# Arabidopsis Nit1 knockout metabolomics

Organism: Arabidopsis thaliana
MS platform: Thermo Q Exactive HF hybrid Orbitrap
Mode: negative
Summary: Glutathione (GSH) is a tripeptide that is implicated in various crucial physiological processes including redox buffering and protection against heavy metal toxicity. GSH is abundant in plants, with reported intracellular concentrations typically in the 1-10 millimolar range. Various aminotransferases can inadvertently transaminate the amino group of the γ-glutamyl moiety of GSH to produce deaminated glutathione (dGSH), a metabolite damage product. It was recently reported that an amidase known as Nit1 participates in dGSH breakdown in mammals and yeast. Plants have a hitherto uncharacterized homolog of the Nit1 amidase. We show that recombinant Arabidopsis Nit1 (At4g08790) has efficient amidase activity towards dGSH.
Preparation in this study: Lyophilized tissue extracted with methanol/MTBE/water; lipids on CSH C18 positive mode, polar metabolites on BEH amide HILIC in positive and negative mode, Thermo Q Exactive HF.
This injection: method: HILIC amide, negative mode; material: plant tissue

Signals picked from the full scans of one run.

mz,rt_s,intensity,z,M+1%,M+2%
579.1479,129,3.5e5,-,-,-
91.0024,129,1.3e6,-,-,-
162.9129,130,3.9e5,-,-,-
306.0106,130,3.8e5,-,-,-
348.0830,131,5.9e5,-,-,-
112.0455,131,5.4e5,-,-,-
112.0478,131,3.3e5,-,-,-
431.1925,131,1.2e6,-,-,-
62.5852,131,9.1e5,-,-,-
61.3950,131,8.4e5,-,-,-
446.1675,132,2.7e5,-,-,-
329.0881,133,1.2e6,-,-,-
159.8859,133,3.2e6,-,-,-
147.0289,133,3.1e6,-,-,-
188.9034,133,2.8e6,-,-,-
84.0078,133,2.4e6,-,-,-
161.8838,133,2.1e6,-,-,-
263.0159,133,2.0e6,-,-,-
250.8918,133,2.0e6,-,-,-
359.0783,133,1.8e6,-,-,-
265.9122,133,1.0e6,-,-,-
129.0182,133,9.6e5,-,-,-
236.0047,133,8.8e5,-,-,-
383.0734,133,8.4e5,-,-,-
282.9024,133,7.7e5,-,-,-
191.0191,133,7.3e5,-,-,-
126.0186,133,5.6e5,-,-,-
163.8812,133,5.4e5,-,-,-
175.0435,133,5.0e5,-,-,-
89.0231,133,4.1e5,-,-,-
132.8668,134,4.9e5,-,-,-
342.0879,134,3.4e5,-,-,-
61.3961,135,8.6e5,-,-,-
254.0155,136,5.4e5,-,-,-
508.1100,136,4.7e5,-,-,-
87.0075,136,3.7e6,-,-,-
420.1517,136,1.6e6,1,22,-
200.0195,136,7.4e5,-,-,-
446.1670,136,7.1e5,-,-,-
282.9023,136,5.1e5,-,-,-
410.1672,136,5.0e5,-,-,-
99.0075,136,4.8e5,-,-,-
173.0083,136,4.6e5,-,-,-
156.0293,136,4.4e5,-,-,-
449.1134,136,4.3e5,-,-,-
62.3975,138,8.3e5,-,-,-
61.5802,138,7.6e5,-,-,-
326.1093,138,3.8e5,-,-,-
61.5809,139,8.3e5,-,-,-
397.1085,139,5.9e5,-,-,-
209.9487,139,4.5e5,-,-,-
334.0531,139,3.5e5,-,-,-
396.1050,141,3.9e6,-,-,-
448.1101,141,2.8e6,-,-,-
61.3978,141,8.5e5,-,-,-
61.9946,142,1.7e6,-,-,-
182.0452,143,1.1e6,-,-,-
412.0823,143,9.0e5,-,-,-
293.1667,143,6.3e5,-,-,-
269.0305,143,6.0e5,-,-,-
442.0928,143,4.8e5,-,-,-
324.0209,143,4.2e5,-,-,-
434.1420,144,2.7e6,-,-,-
61.3992,144,1.0e6,-,-,-
173.0084,144,5.4e5,-,-,-
308.0093,146,6.9e5,-,-,-
286.8969,146,5.7e5,-,-,-
62.2500,146,6.0e5,-,-,-
61.7257,148,5.8e5,-,-,-
175.0241,149,1.0e6,-,-,-
362.0735,149,8.6e5,-,-,-
200.0197,149,7.8e5,-,-,-
191.0191,149,7.3e5,-,-,-
432.1879,149,6.5e5,-,-,-
116.9274,149,5.8e5,-,-,-
173.0083,149,5.8e5,-,-,-
359.0784,150,5.1e5,-,-,-
61.3988,152,1.2e6,-,-,-
62.5843,152,1.1e6,-,-,-
242.8994,152,5.5e5,-,-,-
61.5803,152,1.0e6,-,-,-
62.3975,152,9.8e5,-,-,-
62.5873,154,1.6e6,-,-,-
426.0725,154,6.6e5,-,-,-
415.1000,154,6.1e5,-,-,-
110.9746,154,5.7e5,-,-,-
247.8924,156,6.3e5,-,-,-
450.1884,156,5.6e5,-,-,-
269.9067,156,2.1e6,-,-,-
265.9122,156,1.1e6,-,-,-
116.9274,156,5.4e5,-,-,-
61.3953,156,1.8e6,-,-,-
62.5874,156,1.7e6,-,-,-
115.9196,156,6.4e5,-,-,-
432.1879,157,1.3e6,-,-,-
195.0518,158,2.8e6,-,-,-
61.3961,158,1.5e6,-,-,-
420.1517,158,7.7e5,-,-,-
197.9059,158,6.6e5,-,-,-
223.0358,158,5.4e5,-,-,-
149.9121,158,5.1e5,-,-,-
100.9324,159,6.4e5,-,-,-
209.9487,159,3.1e5,-,-,-
425.0691,160,3.4e6,-,-,-
362.0734,160,2.0e6,-,-,-
446.1673,160,8.5e5,-,-,-
303.8869,160,7.4e5,-,-,-
242.8992,160,5.2e5,-,-,-
61.5804,162,9.9e5,-,-,-
250.8918,162,2.9e5,-,-,-
62.5856,163,1.5e6,-,-,-
61.3971,163,1.5e6,-,-,-
61.5805,163,1.2e6,-,-,-
62.3974,163,1.1e6,-,-,-
396.1051,165,9.0e5,-,-,-
61.7244,165,4.9e5,-,-,-
61.3985,166,1.3e6,-,-,-
131.0338,166,5.4e5,-,-,-
209.9486,166,3.3e5,-,-,-
124.9829,169,2.5e6,-,-,-
103.9190,169,1.2e6,-,-,-
61.5823,169,3.6e5,-,-,-
426.0725,169,2.9e5,-,-,-
191.0191,169,2.6e5,-,-,-
324.0575,170,2.1e6,-,-,-
188.9034,170,9.6e5,-,-,-
162.9129,170,6.9e5,-,-,-
303.8869,171,8.5e5,-,-,-
286.8967,171,3.3e5,-,-,-
159.9182,171,2.7e5,-,-,-
217.0351,171,9.1e5,-,-,-
415.0491,171,2.0e6,-,-,-
61.7258,173,1.2e6,-,-,-
62.2499,173,1.1e6,-,-,-
265.9124,174,8.9e5,-,-,-
188.9034,174,7.6e5,-,-,-
115.9196,174,6.2e5,-,-,-
209.9487,174,3.2e5,-,-,-
269.9068,174,2.5e6,-,-,-
290.0633,174,8.5e5,-,-,-
149.9122,174,7.9e5,-,-,-
245.0303,175,9.1e5,-,-,-
385.1143,177,2.9e6,-,-,-
112.0273,177,1.8e6,-,-,-
62.5856,177,1.7e6,-,-,-
62.3978,177,1.1e6,-,-,-
61.5804,177,1.1e6,-,-,-
112.0297,177,8.2e5,-,-,-
61.3974,178,1.7e6,-,-,-
450.1986,178,2.0e6,-,-,-
345.0465,178,7.4e5,-,-,-
386.1180,179,6.8e5,-,-,-
408.0422,179,2.7e5,-,-,-
788.2059,180,2.7e5,-,-,-
61.3950,181,2.1e6,-,-,-
103.9190,181,1.5e6,-,-,-
582.1839,181,1.1e6,-,-,-
195.0518,182,8.4e5,-,-,-
164.9372,183,3.7e5,-,-,-
247.8922,183,2.9e5,-,-,-
362.0733,183,1.7e6,-,-,-
182.0452,183,3.4e5,-,-,-
209.9488,183,3.3e5,-,-,-
61.5903,183,3.0e5,-,-,-
248.8935,184,5.5e5,-,-,-
62.3991,185,4.3e5,-,-,-
265.9122,187,1.3e6,-,-,-
149.9122,188,8.2e5,-,-,-
193.9100,188,7.4e5,-,-,-
242.8994,188,3.6e5,-,-,-
203.0192,189,3.9e6,-,-,-
62.5879,189,2.2e6,-,-,-
240.0360,189,1.9e6,-,-,-
269.9066,189,1.6e6,-,-,-
164.9372,189,3.3e5,-,-,-
116.9274,190,1.1e6,-,-,-
173.0083,190,3.5e5,-,-,-
470.1304,192,7.2e5,-,-,-
415.0490,194,1.6e6,-,-,-
425.0692,194,9.7e5,-,-,-
146.9683,194,3.5e5,-,-,-
61.3952,194,2.4e6,-,-,-
103.9190,194,2.0e6,-,-,-
282.9022,194,8.9e5,-,-,-
582.1834,194,8.4e5,-,-,-
188.9033,194,7.5e5,-,-,-
162.9129,194,7.3e5,-,-,-
248.8937,194,3.9e5,-,-,-
642.1318,194,3.2e5,-,-,-
269.9066,195,1.8e6,-,-,-
303.8870,195,9.6e5,-,-,-
247.8923,195,3.7e5,-,-,-
263.0159,195,1.3e6,-,-,-
212.0043,195,6.7e5,-,-,-
62.5872,196,2.3e6,-,-,-
230.0127,196,1.1e6,-,-,-
62.3876,196,3.3e5,-,-,-
91.0024,197,2.9e5,-,-,-
62.5877,198,2.1e6,-,-,-
242.8996,198,3.5e5,-,-,-
